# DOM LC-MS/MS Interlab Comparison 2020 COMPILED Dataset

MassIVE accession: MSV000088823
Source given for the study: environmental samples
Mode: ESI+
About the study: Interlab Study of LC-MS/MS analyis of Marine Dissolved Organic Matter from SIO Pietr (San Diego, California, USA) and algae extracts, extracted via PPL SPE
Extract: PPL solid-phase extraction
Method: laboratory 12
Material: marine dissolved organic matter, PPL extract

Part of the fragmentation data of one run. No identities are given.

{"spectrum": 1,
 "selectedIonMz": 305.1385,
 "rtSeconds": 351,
 "mz_array": [145.1012, 157.1011, 171.1167, 182.1180, 185.0959, 199.1120, 203.1057, 217.1219, 227.1065, 245.1186, 259.1331, 273.1218, 286.2740, 287.1289],
 "intensity_array": [0.557, 0.682, 0.700, 0.868, 0.571, 0.958, 0.607, 0.629, 0.599, 0.692, 1.000, 0.728, 0.573, 0.861]}

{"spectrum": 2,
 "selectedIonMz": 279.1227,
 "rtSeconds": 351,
 "mz_array": [119.0859, 145.1013, 149.0235, 159.0807, 173.0962, 191.1067, 201.0909, 219.0999, 220.0963, 233.1163, 234.1119, 248.0918, 261.1107, 279.1260],
 "intensity_array": [0.516, 0.451, 0.396, 0.488, 0.712, 0.453, 0.457, 0.650, 0.396, 0.680, 0.410, 0.732, 0.491, 1.000]}

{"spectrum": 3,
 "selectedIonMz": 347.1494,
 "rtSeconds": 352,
 "mz_array": [157.1012, 171.1168, 199.1109, 213.1275, 227.1060, 241.1225, 255.1394, 269.1198, 283.1336, 287.1310, 301.1446, 315.1293, 329.1427, 347.1529],
 "intensity_array": [0.319, 0.340, 0.302, 0.282, 0.282, 0.396, 0.256, 0.236, 0.243, 0.224, 0.415, 0.236, 0.321, 1.000]}

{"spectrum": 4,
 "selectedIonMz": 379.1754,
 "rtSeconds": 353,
 "mz_array": [158.0603, 227.1069, 241.1228, 273.1129, 287.1290, 301.1083, 301.1439, 315.1589, 333.1332, 343.1545, 347.1174, 361.1293, 361.1681, 379.1805],
 "intensity_array": [0.521, 0.462, 0.480, 0.486, 0.444, 0.497, 0.446, 0.504, 0.495, 0.434, 0.472, 0.491, 0.595, 1.000]}

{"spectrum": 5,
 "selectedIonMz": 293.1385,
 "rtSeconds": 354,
 "mz_array": [145.1012, 159.0804, 173.0960, 187.1116, 201.0905, 201.1275, 215.1067, 229.1221, 233.0781, 233.1152, 247.1330, 275.1288, 276.1238, 293.1425],
 "intensity_array": [0.411, 0.351, 0.528, 0.543, 0.355, 0.361, 0.457, 0.369, 0.361, 0.547, 0.477, 0.543, 0.534, 1.000]}

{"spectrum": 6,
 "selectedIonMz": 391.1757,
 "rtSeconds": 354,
 "mz_array": [86.0971, 107.0859, 120.0812, 149.0235, 225.1269, 285.1123, 313.1440, 327.1586, 331.1190, 345.1327, 345.1700, 359.1554, 373.1701, 391.1812],
 "intensity_array": [0.665, 0.643, 0.704, 0.549, 0.559, 0.526, 0.539, 0.526, 0.684, 0.544, 0.633, 0.529, 0.800, 1.000]}

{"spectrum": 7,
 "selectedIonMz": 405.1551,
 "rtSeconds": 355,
 "mz_array": [83.0499, 105.0703, 107.0863, 109.0654, 119.0859, 131.0858, 133.1013, 173.0964, 239.1076, 299.1294, 327.1237, 345.1327, 387.1403, 405.1514],
 "intensity_array": [0.456, 0.467, 0.399, 0.403, 0.451, 0.384, 0.392, 0.386, 0.515, 0.419, 0.396, 0.481, 0.588, 1.000]}

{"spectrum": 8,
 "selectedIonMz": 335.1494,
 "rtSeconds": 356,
 "mz_array": [157.1014, 173.0962, 187.1117, 201.0914, 215.1064, 229.0854, 229.1213, 243.1372, 257.1180, 271.1332, 275.1299, 289.1441, 303.1303, 317.1401],
 "intensity_array": [0.762, 0.732, 0.814, 0.724, 0.807, 0.646, 0.956, 0.671, 0.654, 0.730, 0.842, 0.986, 0.670, 1.000]}

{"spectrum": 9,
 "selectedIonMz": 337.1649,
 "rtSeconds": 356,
 "mz_array": [145.1015, 157.1012, 173.0962, 189.0907, 203.1068, 217.0853, 217.1209, 231.1001, 259.0954, 273.1488, 277.1099, 291.1231, 305.1483, 319.1552],
 "intensity_array": [0.794, 0.768, 0.854, 0.946, 0.887, 0.936, 0.803, 0.984, 0.920, 1.000, 0.871, 0.914, 0.808, 0.976]}

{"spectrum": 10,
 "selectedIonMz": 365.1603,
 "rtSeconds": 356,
 "mz_array": [157.1013, 171.1168, 173.0962, 199.1117, 213.1280, 227.1068, 241.1226, 259.1346, 269.1180, 287.1292, 301.1450, 319.1560, 347.1517, 365.1646],
 "intensity_array": [0.346, 0.346, 0.388, 0.371, 0.333, 0.378, 0.389, 0.409, 0.345, 0.468, 0.418, 0.395, 0.494, 1.000]}

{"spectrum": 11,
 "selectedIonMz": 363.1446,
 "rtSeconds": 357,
 "mz_array": [107.0862, 201.0914, 215.1062, 229.1219, 257.1185, 271.1345, 298.2014, 299.2006, 303.1275, 317.1400, 331.1270, 345.1356, 345.1707, 363.1474],
 "intensity_array": [0.354, 0.356, 0.390, 0.465, 0.397, 0.435, 1.000, 0.442, 0.424, 0.484, 0.619, 0.495, 0.449, 0.985]}

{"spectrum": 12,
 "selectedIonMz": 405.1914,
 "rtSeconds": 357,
 "mz_array": [95.0498, 107.0861, 119.0856, 133.1015, 135.0805, 201.0917, 253.1227, 299.1280, 313.1443, 327.1229, 345.1358, 359.1480, 387.1413, 405.1967],
 "intensity_array": [0.370, 0.382, 0.472, 0.387, 0.420, 0.368, 0.395, 0.438, 0.401, 0.397, 0.515, 0.510, 0.714, 1.000]}
